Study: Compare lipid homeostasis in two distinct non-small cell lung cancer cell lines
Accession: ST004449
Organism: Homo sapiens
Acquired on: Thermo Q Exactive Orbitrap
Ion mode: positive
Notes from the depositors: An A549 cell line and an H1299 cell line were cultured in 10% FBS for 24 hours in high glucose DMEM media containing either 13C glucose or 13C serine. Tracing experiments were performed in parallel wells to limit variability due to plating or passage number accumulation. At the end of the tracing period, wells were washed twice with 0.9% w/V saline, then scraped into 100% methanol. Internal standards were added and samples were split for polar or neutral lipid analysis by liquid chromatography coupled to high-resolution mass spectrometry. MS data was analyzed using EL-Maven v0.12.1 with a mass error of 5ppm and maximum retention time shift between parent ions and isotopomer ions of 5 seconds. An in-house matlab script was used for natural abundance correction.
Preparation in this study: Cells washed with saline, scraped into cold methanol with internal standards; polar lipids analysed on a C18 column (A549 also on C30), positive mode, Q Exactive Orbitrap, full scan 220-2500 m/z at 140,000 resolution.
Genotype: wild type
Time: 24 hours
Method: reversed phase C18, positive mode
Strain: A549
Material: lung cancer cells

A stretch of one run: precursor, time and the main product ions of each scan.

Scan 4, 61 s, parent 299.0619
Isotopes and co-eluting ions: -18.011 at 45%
#	m/z	Intensity
1	73.047	9
2	91.057	14
3	140.053	8
4	227.041	14
5	268.996	18
6	283.048	57
7	285.027	100
8	299.062	19

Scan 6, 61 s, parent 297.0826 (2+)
#	m/z	Intensity
1	281.050	11
2	283.030	17
3	299.061	100

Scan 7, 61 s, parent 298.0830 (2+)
#	m/z	Intensity
1	282.051	10
2	284.030	18
3	300.062	100

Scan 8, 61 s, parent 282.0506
#	m/z	Intensity
1	73.047	15
2	74.046	4
3	74.050	3
4	91.057	16
5	92.057	3
6	226.043	4
7	229.999	2
8	252.005	3
9	266.019	17
10	266.999	4
11	267.999	44
12	282.051	100

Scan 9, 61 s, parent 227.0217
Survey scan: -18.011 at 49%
#	m/z	Intensity
1	69.070	83
2	147.167	86
3	185.872	100

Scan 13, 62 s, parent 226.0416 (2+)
#	m/z	Intensity
1	62.863	5
2	79.742	6
3	86.096	6
4	87.019	5
5	91.054	20
6	94.229	6
7	96.080	12
8	102.996	4
9	107.786	5
10	108.378	4
11	112.358	5
12	114.091	12
13	144.304	6
14	146.118	6
15	151.051	15
16	183.148	13
17	184.073	33
18	205.075	7
19	226.046	10
20	228.040	100
21	230.020	13

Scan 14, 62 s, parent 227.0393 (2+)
#	m/z	Intensity
1	62.982	100
2	78.206	12
3	82.447	13
4	83.085	12
5	103.243	13
6	106.856	13
7	110.097	12
8	116.070	30
9	142.049	12
10	144.514	14
11	150.808	12
12	170.054	16
13	174.618	12
14	229.001	26
15	229.036	65

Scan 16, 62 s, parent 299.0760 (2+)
#	m/z	Intensity
1	104.107	6
2	283.048	8
3	285.028	20
4	301.059	100

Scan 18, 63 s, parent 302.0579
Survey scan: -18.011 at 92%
#	m/z	Intensity
1	66.006	41
2	82.973	48
3	138.013	79
4	143.888	47
5	244.007	100
6	260.913	57

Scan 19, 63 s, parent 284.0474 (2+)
#	m/z	Intensity
1	80.311	4
2	87.099	6
3	93.116	4
4	105.110	40
5	124.072	4
6	224.028	59
7	225.031	44
8	229.532	4
9	284.048	11
10	286.029	20
11	302.060	100

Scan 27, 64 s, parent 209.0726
#	m/z	Intensity
1	209.072	100

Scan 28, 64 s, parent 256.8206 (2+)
#	m/z	Intensity
1	80.948	100
2	82.945	34
3	138.906	5
4	140.903	5

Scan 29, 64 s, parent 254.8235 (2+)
#	m/z	Intensity
1	80.948	100
2	138.906	8

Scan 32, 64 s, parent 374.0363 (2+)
#	m/z	Intensity
1	80.948	4
2	82.945	2
3	120.003	1
4	138.906	1
5	140.903	1
6	159.995	1
7	173.030	2
8	174.014	1
9	189.024	2
10	195.996	2
11	198.862	1
12	199.991	1
13	205.986	3
14	211.006	1
15	213.022	2
16	214.006	2
17	223.013	2
18	225.024	1
19	227.967	2
20	231.033	2
21	239.002	1
22	244.994	1
23	245.978	2
24	249.027	3
25	253.017	3
26	265.017	2
27	277.022	2
28	284.058	2
29	296.060	1
30	299.003	2
31	310.038	1
32	322.038	2
33	328.049	1
34	340.049	9
35	356.026	3
36	374.036	100

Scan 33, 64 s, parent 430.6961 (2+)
#	m/z	Intensity
1	80.948	100
2	82.945	17
3	138.906	12
4	140.903	6
5	196.865	19
6	198.862	14
7	254.823	6
8	256.820	9

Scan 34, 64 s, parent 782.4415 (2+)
#	m/z	Intensity
1	80.948	92
2	82.945	24
3	96.922	6
4	138.906	11
5	140.903	9
6	196.865	36
7	198.862	47
8	200.859	10
9	254.823	59
10	256.820	100
11	258.817	35
12	312.781	9
13	314.778	24
14	316.776	12
15	370.740	6
16	372.737	22
17	374.036	5
18	374.734	17
19	430.696	18
20	432.693	18
21	434.690	6
22	488.653	4
23	490.648	6

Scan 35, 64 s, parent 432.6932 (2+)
#	m/z	Intensity
1	80.948	100
2	82.945	43
3	104.992	23
4	138.906	11
5	140.903	11
6	186.995	14
7	196.865	12
8	198.862	22
9	200.859	5
10	256.820	9
11	258.818	5
12	374.036	7

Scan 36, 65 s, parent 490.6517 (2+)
#	m/z	Intensity
1	80.948	100
2	82.945	33
3	104.992	14
4	138.906	20
5	140.903	15
6	186.995	11
7	196.865	23
8	198.862	32
9	200.859	6
10	244.953	6
11	254.823	9
12	256.820	23
13	258.817	9
14	374.036	5

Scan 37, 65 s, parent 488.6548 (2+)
#	m/z	Intensity
1	80.948	100
2	82.945	14
3	138.906	24
4	140.903	8
5	196.865	33
6	198.862	20
7	254.823	21
8	256.820	18

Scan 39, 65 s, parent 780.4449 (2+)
#	m/z	Intensity
1	80.948	100
2	82.945	15
3	96.922	5
4	138.906	12
5	140.903	5
6	196.865	51
7	198.862	30
8	200.859	4
9	244.954	7
10	254.823	79
11	256.820	88
12	258.817	18
13	312.782	17
14	314.778	24
15	316.776	8
16	370.740	15
17	372.737	24
18	374.735	10
19	428.698	9
20	430.696	24
21	432.694	11
22	488.657	8
23	490.652	6

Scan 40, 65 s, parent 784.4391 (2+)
#	m/z	Intensity
1	80.948	95
2	82.945	44
3	96.922	19
4	98.919	5
5	138.907	11
6	140.903	9
7	196.865	31
8	198.862	55
9	200.859	22
10	244.953	11
11	254.823	45
12	256.820	100
13	258.817	64
14	260.814	11
15	314.778	19
16	316.775	21
17	318.773	6
18	372.736	18
19	374.039	9
20	374.734	27
21	376.732	10
22	430.698	12
23	432.693	23
24	434.688	14
25	490.652	8
26	492.647	6

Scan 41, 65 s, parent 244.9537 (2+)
#	m/z	Intensity
1	80.948	100
2	104.992	59

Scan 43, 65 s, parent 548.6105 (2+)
#	m/z	Intensity
1	80.948	100
2	82.945	26
3	104.992	13
4	138.906	13
5	140.903	8
6	186.995	10
7	196.865	25
8	198.862	30
9	200.858	6
10	244.953	12
11	254.823	15
12	256.820	31
13	258.817	9
14	374.036	4

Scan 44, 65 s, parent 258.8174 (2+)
#	m/z	Intensity
1	80.948	98
2	82.945	100
3	104.107	54
4	105.110	10
5	125.000	7
6	140.903	10
7	184.073	5

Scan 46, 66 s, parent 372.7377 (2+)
#	m/z	Intensity
1	80.948	100
2	82.945	21
3	138.906	20
4	140.903	10
5	196.865	14
6	198.862	15

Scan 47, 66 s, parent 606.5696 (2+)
#	m/z	Intensity
1	80.948	100
2	82.945	19
3	104.992	21
4	138.906	15
5	140.903	9
6	186.995	15
7	196.865	28
8	198.862	29
9	200.859	5
10	220.909	8
11	244.953	41
12	254.823	30
13	256.820	49
14	258.817	12
15	268.998	7
16	314.779	4
17	374.035	6

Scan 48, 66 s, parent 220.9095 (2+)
#	m/z	Intensity
1	80.948	100
2	104.992	8

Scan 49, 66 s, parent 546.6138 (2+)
#	m/z	Intensity
1	80.948	100
2	82.945	12
3	138.906	16
4	140.903	5
5	196.865	40
6	198.862	20
7	254.823	29
8	256.820	22

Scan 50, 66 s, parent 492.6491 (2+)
#	m/z	Intensity
1	80.948	100
2	82.945	88
3	96.922	37
4	104.992	84
5	138.906	16
6	140.903	22
7	142.900	4
8	164.948	5
9	186.995	60
10	196.865	14
11	198.862	38
12	200.859	18
13	246.950	31
14	254.823	4
15	256.820	19
16	258.817	21
17	260.815	4
18	268.998	19
19	374.035	11
20	375.040	6

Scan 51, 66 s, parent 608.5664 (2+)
#	m/z	Intensity
1	80.948	100
2	82.945	42
3	96.922	22
4	104.992	41
5	138.906	11
6	140.903	11
7	162.951	6
8	186.995	32
9	196.865	16
10	198.862	31
11	200.859	9
12	220.909	6
13	222.906	10
14	244.953	58
15	246.951	28
16	254.823	12
17	256.820	35
18	258.817	23
19	268.998	13
20	374.035	9
21	375.039	4

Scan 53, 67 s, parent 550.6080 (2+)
#	m/z	Intensity
1	80.948	100
2	82.945	61
3	96.922	30
4	104.992	90
5	138.906	7
6	140.903	9
7	162.951	5
8	164.948	4
9	186.995	62
10	196.865	12
11	198.862	23
12	200.859	11
13	222.906	7
14	236.883	5
15	244.954	41
16	246.951	35
17	254.823	5
18	256.820	18
19	258.817	13
20	268.998	23
21	374.035	11
22	375.038	5

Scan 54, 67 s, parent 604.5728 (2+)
#	m/z	Intensity
1	80.948	100
2	82.945	16
3	96.922	12
4	98.919	10
5	104.992	12
6	112.896	13
7	138.906	17
8	140.903	5
9	191.040	6
10	196.865	43
11	198.862	21
12	220.909	8
13	222.906	6
14	244.953	8
15	254.823	50
16	256.820	34
17	262.926	4
18	312.782	6

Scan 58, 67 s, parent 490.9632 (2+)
#	m/z	Intensity
1	80.948	65
2	82.945	6
3	104.992	100
4	162.951	9
5	186.995	78
6	198.862	5
7	244.954	40
8	268.998	22

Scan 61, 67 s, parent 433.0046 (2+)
#	m/z	Intensity
1	80.948	6
2	104.992	100
3	186.995	62
4	268.998	7

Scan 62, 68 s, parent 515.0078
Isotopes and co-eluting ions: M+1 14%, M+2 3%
#	m/z	Intensity
1	80.948	5
2	104.992	91
3	186.995	100
4	268.998	41

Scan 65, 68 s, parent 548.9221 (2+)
#	m/z	Intensity
1	80.948	87
2	82.945	5
3	104.992	100
4	162.950	13
5	186.995	71
6	198.862	5
7	220.909	7
8	244.953	90
9	256.821	4
10	268.998	25

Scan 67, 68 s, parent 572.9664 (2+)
#	m/z	Intensity
1	80.948	43
2	104.992	85
3	162.950	7
4	186.995	100
5	244.954	62
6	268.998	54

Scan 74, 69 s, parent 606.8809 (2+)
#	m/z	Intensity
1	80.948	68
2	104.992	51
3	162.951	10
4	186.995	37
5	220.909	21
6	244.954	100
7	268.998	17

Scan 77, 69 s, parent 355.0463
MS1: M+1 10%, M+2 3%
#	m/z	Intensity
1	191.040	100
2	213.022	6

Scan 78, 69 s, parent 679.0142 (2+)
#	m/z	Intensity
1	80.948	6
2	104.992	48
3	186.995	100
4	244.953	5
5	268.998	99
